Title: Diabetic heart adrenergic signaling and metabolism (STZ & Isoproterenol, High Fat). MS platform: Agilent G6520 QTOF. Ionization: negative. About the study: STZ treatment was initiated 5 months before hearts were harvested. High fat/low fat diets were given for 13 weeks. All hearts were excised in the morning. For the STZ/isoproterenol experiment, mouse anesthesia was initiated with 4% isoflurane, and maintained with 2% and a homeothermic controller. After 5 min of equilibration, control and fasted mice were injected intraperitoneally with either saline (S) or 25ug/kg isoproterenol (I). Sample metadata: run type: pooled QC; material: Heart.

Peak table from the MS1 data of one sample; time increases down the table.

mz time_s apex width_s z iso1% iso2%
848.551 1805 9.9e2 30 - - -
465.108 1806 1.3e3 86 - - -
732.496 1807 8.5e2 8 - - -
892.559 1809 1.7e3 14 - - -
442.118 1809 9.1e2 32 - - -
380.960 1811 1.0e3 25 - - -
995.978 1815 1.2e3 114 - - -
965.970 1815 9.6e2 43 - - -
763.495 1816 9.9e2 30 - - -
857.485 1818 1.9e3 79 - - -
804.456 1818 9.9e2 20 - - -
799.521 1820 1.5e3 49 - - -
892.570 1824 1.3e3 7 - - -
711.915 1825 8.7e2 294 - - -
837.510 1827 2.9e3 83 - - -
823.538 1827 1.1e3 16 - - -
791.514 1827 8.8e2 61 - - -
701.475 1828 1.1e3 95 - - -
247.038 1830 9.0e2 7 - - -
233.035 1831 9.0e2 18 - - -
208.061 1831 8.6e2 77 - - -
856.482 1832 3.7e3 84 - - -
256.224 1833 1.0e3 80 - - -
637.187 1833 9.3e2 38 - - -
770.512 1833 9.2e2 45 - - -
909.523 1833 8.8e2 7 - - -
769.499 1837 1.0e3 59 - - -
848.543 1838 9.3e2 21 - - -
275.094 1839 8.4e2 46 - - -
804.445 1841 1.2e3 36 - - -
759.535 1842 9.3e2 39 - - -
892.569 1843 1.2e3 57 - - -
232.911 1843 1.1e3 53 - - -
465.107 1845 1.4e3 14 - - -
732.506 1847 1.0e3 12 - - -
722.480 1848 9.1e2 14 - - -
309.208 1850 1.6e3 87 - - -
603.937 1851 1.1e3 155 - - -
674.462 1851 9.9e2 112 - - -
327.219 1855 1.9e3 106 1 35 -
